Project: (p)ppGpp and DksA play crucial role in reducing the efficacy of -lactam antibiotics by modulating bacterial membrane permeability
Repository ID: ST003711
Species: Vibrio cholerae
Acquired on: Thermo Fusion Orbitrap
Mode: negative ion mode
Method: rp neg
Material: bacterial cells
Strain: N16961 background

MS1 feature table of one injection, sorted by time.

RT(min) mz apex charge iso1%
12.19 531.8836 1.7e4 - -
12.19 442.8941 1.4e4 - -
12.19 384.8630 1.3e4 - -
12.19 147.9628 1.2e4 - -
12.19 411.8820 1.2e4 - -
12.19 599.8711 1.0e4 - -
12.19 547.8575 9.8e3 - -
12.19 296.8905 9.3e3 - -
12.19 228.9636 9.1e3 - -
12.19 521.8550 7.8e3 - -
12.19 344.9115 7.2e3 - -
12.19 578.8691 6.7e3 - -
12.19 661.8415 6.0e3 - -
12.19 542.8565 5.3e3 - -
12.19 354.9094 5.1e3 - -
12.19 548.8738 5.0e3 - -
12.19 589.8424 4.8e3 - -
12.19 386.8612 4.8e3 - -
12.19 184.9159 4.2e3 - -
12.19 131.9799 4.1e3 - -
12.22 121.9439 3.2e4 - -
12.22 394.8918 3.1e4 - -
12.22 468.8970 1.4e4 - -
12.22 572.8523 1.3e4 - -
12.22 485.8871 9.7e3 - -
12.22 452.8510 9.0e3 - -
12.22 322.8933 8.1e3 - -
12.22 588.8256 8.1e3 - -
12.22 396.8911 7.7e3 - -
12.22 145.9496 6.7e3 - -
12.22 189.9315 6.7e3 - -
12.22 254.9058 6.6e3 - -
12.22 438.8743 6.3e3 - -
12.22 298.8875 6.2e3 - -
12.22 728.8125 6.2e3 - -
12.22 364.8780 5.8e3 - -
12.22 90.7729 5.5e3 - -
12.22 201.9061 5.5e3 - -
12.22 364.9387 5.0e3 - -
12.22 339.8779 3.7e3 - -
12.25 332.9221 2.4e4 - -
12.25 323.9095 1.5e4 - -
12.25 91.0140 1.5e4 - -
12.25 598.8548 1.3e4 - -
12.25 244.9717 1.0e4 - -
12.25 520.8385 8.5e3 - -
12.25 640.8400 7.8e3 - -
12.25 615.8451 7.5e3 - -
12.25 469.8410 6.0e3 - -
12.25 230.9000 5.6e3 - -
12.25 677.8155 4.7e3 - -
12.25 509.8892 3.5e3 - -
12.28 265.9508 3.5e4 - -
12.28 306.9193 3.2e4 - -
12.28 452.9230 2.7e4 - -
12.28 174.0020 1.6e4 - -
12.28 90.9927 1.4e4 - -
12.28 349.9123 1.1e4 - -
12.28 417.8998 9.7e3 - -
12.28 430.9285 8.9e3 - -
12.28 666.8424 8.6e3 - -
12.28 510.8816 7.4e3 - -
12.28 543.8462 4.1e3 - -
12.31 172.9578 6.1e3 - -
12.31 325.9066 6.0e3 - -
12.31 526.8558 4.9e3 - -
12.31 708.8274 4.6e3 - -
12.31 143.1076 4.0e3 - -
12.34 154.9741 3.0e4 - -
12.34 379.9312 1.1e4 - -
12.34 459.8845 7.4e3 - -
12.34 390.8808 7.1e3 - -
12.34 537.8285 5.3e3 - -
12.34 214.9534 5.3e3 - -
12.34 339.8834 5.0e3 - -
12.34 594.8434 4.7e3 - -
12.34 475.8585 4.6e3 - -
12.34 734.8303 4.5e3 - -
12.37 520.9105 1.8e4 - -
12.37 469.9132 1.6e4 - -
12.37 400.9095 1.5e4 - -
12.37 280.9383 1.4e4 - -
12.37 204.9568 1.2e4 - -
12.37 650.8686 1.1e4 - -
12.37 553.8746 7.2e3 - -
12.37 281.9248 5.1e3 - -
12.37 149.0242 5.1e3 - -
12.37 672.8597 4.5e3 - -
12.37 432.8654 3.3e3 - -
12.40 401.9257 2.4e4 - -
12.40 374.9067 2.0e4 - -
12.40 255.9220 1.4e4 - -
12.40 170.9442 1.3e4 - -
12.40 240.9288 1.3e4 - -
12.40 536.8843 9.0e3 - -
12.40 498.9162 7.1e3 - -
12.40 718.8558 6.0e3 - -
12.40 76.9878 5.4e3 - -
12.40 172.9413 5.2e3 - -
12.40 369.9024 3.9e3 - -
12.43 391.8970 1.0e4 - -
12.43 588.8981 9.6e3 - -
12.43 184.9503 8.7e3 - -
12.43 376.9039 6.8e3 - -
12.43 166.9941 6.7e3 - -
12.43 257.9191 6.3e3 - -
12.43 604.8722 6.1e3 - -
12.43 622.1199 3.7e3 - -
12.46 605.8883 6.4e3 - -
12.46 656.8134 5.4e3 - -
12.46 126.9791 4.8e3 - -
12.46 444.8907 4.7e3 - -
12.46 420.2506 4.4e3 - -
12.46 222.9503 3.7e3 - -
12.46 327.8594 3.7e3 - -
12.49 388.9130 4.0e3 - -
12.52 91.0144 1.5e4 - -
12.52 201.9324 7.5e3 - -
12.52 130.9574 4.4e3 - -
12.52 621.8623 4.2e3 - -
12.52 111.0086 3.5e3 - -
12.52 547.9574 3.0e3 - -
12.55 330.9209 5.7e3 - -
12.55 566.9034 5.1e3 - -
12.55 196.9468 3.7e3 - -
12.57 96.9694 3.0e4 - -
12.57 177.9569 1.1e4 - -
12.57 537.9007 8.0e3 - -
12.57 254.9266 3.8e3 - -
12.57 460.8560 3.7e3 - -
12.57 171.8322 2.9e3 - -
12.60 136.8630 1.8e4 - -
12.60 114.9896 8.7e3 - -
12.60 181.0717 3.3e3 - -
12.63 202.9610 4.6e3 - -
12.63 238.9370 4.4e3 - -
12.63 192.9589 4.3e3 - -
12.63 360.8579 3.5e3 - -
12.66 164.9984 6.4e3 - -
12.66 298.9435 5.7e3 - -
12.66 289.9348 3.8e3 - -
12.69 439.0860 4.4e3 - -
12.69 367.9068 4.3e3 - -
12.69 248.8873 3.9e3 - -
12.69 119.9074 3.8e3 - -
12.69 184.9159 3.8e3 - -
12.69 232.9446 3.7e3 - -
12.69 145.9496 3.3e3 - -
12.69 237.9562 3.2e3 - -
12.72 192.9934 3.3e4 - -
12.72 340.8996 4.5e3 - -
12.72 146.0457 3.1e3 - -
12.72 193.9520 2.9e3 - -
12.75 270.9710 1.8e4 - -
12.75 242.9760 1.2e4 - -
12.75 320.9534 9.3e3 - -
12.75 269.2124 4.7e3 - -
12.75 292.9584 4.0e3 - -
12.75 289.8856 3.1e3 - -
12.75 606.6548 2.8e3 - -
12.78 136.8630 2.1e4 - -
12.78 151.0399 4.3e3 - -
12.78 73.0293 4.3e3 - -
12.78 138.8600 4.1e3 - -
12.78 187.1339 3.9e3 - -
12.78 204.9246 3.4e3 - -
12.78 125.0242 3.0e3 - -
12.81 96.9599 3.6e4 - -
12.81 286.9193 4.6e3 - -
12.81 482.8997 3.8e3 - -
12.84 123.0279 4.4e3 - -
12.84 101.9407 3.4e3 - -
12.87 134.0471 3.3e4 - -
12.87 101.0242 3.2e4 - -
12.87 169.0869 3.9e3 - -
12.87 324.8809 2.9e3 - -
12.90 114.9897 7.1e3 - -
12.90 219.9515 4.7e3 - -
12.90 392.9301 3.4e3 - -
12.90 219.8627 3.4e3 - -
12.90 171.8324 3.4e3 - -
12.90 240.9529 2.9e3 - -
12.93 129.0556 2.2e4 - -
12.93 112.9990 1.5e4 - -
12.93 90.9928 1.2e4 - -
12.93 318.9297 4.4e3 - -
12.93 354.9454 4.0e3 - -
12.93 203.8863 3.9e3 - -
12.93 365.8835 3.7e3 - -
12.93 377.0053 3.2e3 - -
12.93 393.8941 3.2e3 - -
12.96 596.1656 1.1e4 2 48
12.96 410.9353 5.4e3 - -
12.96 204.9934 4.7e3 - -
12.96 186.9295 4.2e3 - -
12.96 440.9120 3.0e3 - -
12.96 126.9791 2.7e3 - -
12.99 196.9439 1.5e4 - -
12.99 90.9952 9.3e3 - -
12.99 338.9165 3.9e3 - -
12.99 159.9818 3.8e3 - -
12.99 237.9304 3.6e3 - -
12.99 74.0245 3.3e3 - -
12.99 176.9520 3.0e3 - -
12.99 346.8902 2.4e3 - -
13.02 314.9529 4.4e3 - -
13.02 124.0402 3.4e3 - -
13.02 232.9350 3.2e3 - -
13.05 134.0471 3.5e4 - -
13.05 366.9114 5.4e3 - -
13.05 362.9347 4.6e3 - -
13.08 91.2348 6.5e3 - -
13.08 90.7732 5.7e3 - -
13.08 147.9700 4.1e3 - -
13.08 177.0404 4.1e3 - -
13.08 181.9471 2.8e3 - -
13.11 408.8872 4.5e3 - -
13.11 201.9061 4.1e3 - -
13.11 208.9415 3.3e3 - -
13.11 199.0976 2.9e3 - -
13.11 179.0560 2.8e3 - -
13.11 107.9936 2.4e3 - -
13.14 143.8650 4.4e3 - -
13.14 143.1076 4.4e3 - -
13.14 153.8998 3.3e3 - -
13.17 507.8759 3.5e3 - -
13.17 203.8863 3.1e3 - -
13.17 364.8965 3.1e3 - -
13.17 111.0086 2.7e3 - -
13.17 376.9229 2.3e3 - -
13.19 317.9515 2.8e3 - -
13.22 364.9352 5.1e3 - -
13.22 439.0860 5.0e3 - -
13.25 208.9364 7.6e3 - -
13.25 278.9428 5.9e3 - -
13.25 155.0712 3.8e3 - -
13.25 196.9465 2.6e3 - -
13.28 136.8630 1.6e4 - -
13.28 173.5507 6.2e3 - -
13.28 236.9365 3.9e3 - -
13.28 184.9159 3.4e3 - -
13.28 248.9225 3.1e3 - -
13.32 197.8898 3.1e4 - -
13.32 102.9486 1.9e4 - -
13.32 136.9097 1.6e4 - -
13.32 172.8678 1.3e4 - -
13.32 182.8966 1.2e4 - -
13.32 90.9954 1.1e4 - -
13.32 144.9432 8.2e3 - -
13.32 161.8756 7.1e3 - -
13.32 248.8872 6.9e3 - -
13.32 278.9028 6.0e3 - -
13.32 396.8914 4.9e3 - -
13.32 524.8492 4.9e3 - -
13.32 346.8902 4.3e3 - -
13.32 456.8616 4.1e3 - -
13.32 101.9408 3.6e3 - -
13.32 245.9505 2.9e3 - -
13.35 91.0142 1.7e4 - -
13.35 186.9339 6.4e3 - -
13.35 113.0003 2.7e3 - -
13.38 82.9717 3.4e4 - -
13.38 221.8425 2.2e4 - -
13.38 90.9932 1.4e4 - -
13.38 370.8866 5.4e3 - -
13.38 259.0226 3.8e3 - -
13.38 200.9653 3.3e3 - -
13.38 403.9075 2.7e3 - -
13.41 208.9364 7.4e3 - -
13.41 204.9246 5.4e3 - -
13.41 181.9472 3.3e3 - -
13.41 510.8821 3.2e3 - -
13.41 438.8739 2.6e3 - -
13.44 317.8925 4.0e3 - -
13.44 91.2346 4.0e3 - -
13.44 354.9455 3.9e3 - -
13.44 286.9189 3.4e3 - -
13.44 308.0991 2.9e3 - -
13.44 125.0242 2.7e3 - -
13.47 198.9227 3.0e3 - -
13.47 212.9292 2.9e3 - -
13.49 266.9521 5.2e3 - -
13.49 280.9405 3.1e3 - -
13.52 91.2350 7.7e3 - -
13.52 90.7732 6.0e3 - -
13.52 146.0457 4.1e3 - -
13.52 218.9315 3.8e3 - -
13.52 596.6673 3.8e3 - -
13.52 201.1132 3.5e3 - -
13.52 162.9397 3.3e3 - -
13.52 240.9029 3.2e3 - -
13.52 243.9470 2.7e3 - -
13.52 344.9115 2.6e3 - -
13.55 114.9896 6.2e3 - -
13.55 85.0293 4.6e3 - -
13.55 123.0198 3.3e3 - -
13.55 561.5404 2.9e3 - -
13.55 254.9265 2.7e3 - -
13.58 128.8779 4.9e3 - -
13.58 76.0119 4.1e3 - -
13.58 330.8993 4.1e3 - -
13.58 486.9034 4.0e3 - -
13.58 244.9856 3.7e3 - -
13.58 135.0311 3.2e3 - -
13.58 171.8319 3.1e3 - -
13.58 135.0450 3.1e3 - -
13.58 234.9118 2.4e3 - -
13.61 90.9935 1.3e4 - -
13.61 260.9322 2.7e3 - -
13.61 156.0665 2.5e3 - -
13.64 111.0198 3.2e4 - -
13.64 204.9934 4.0e3 - -
13.64 157.8629 3.4e3 - -
13.70 114.9896 5.3e3 - -
13.70 361.8724 4.2e3 - -
13.70 228.9634 3.4e3 - -
13.73 208.9365 8.9e3 - -
13.76 232.9445 3.8e3 - -
13.76 234.8559 3.3e3 - -
13.76 291.8838 2.9e3 - -
13.76 162.9398 2.9e3 - -
13.79 229.9599 5.1e3 - -
13.82 340.8996 3.4e3 - -
13.88 159.9862 3.9e3 - -
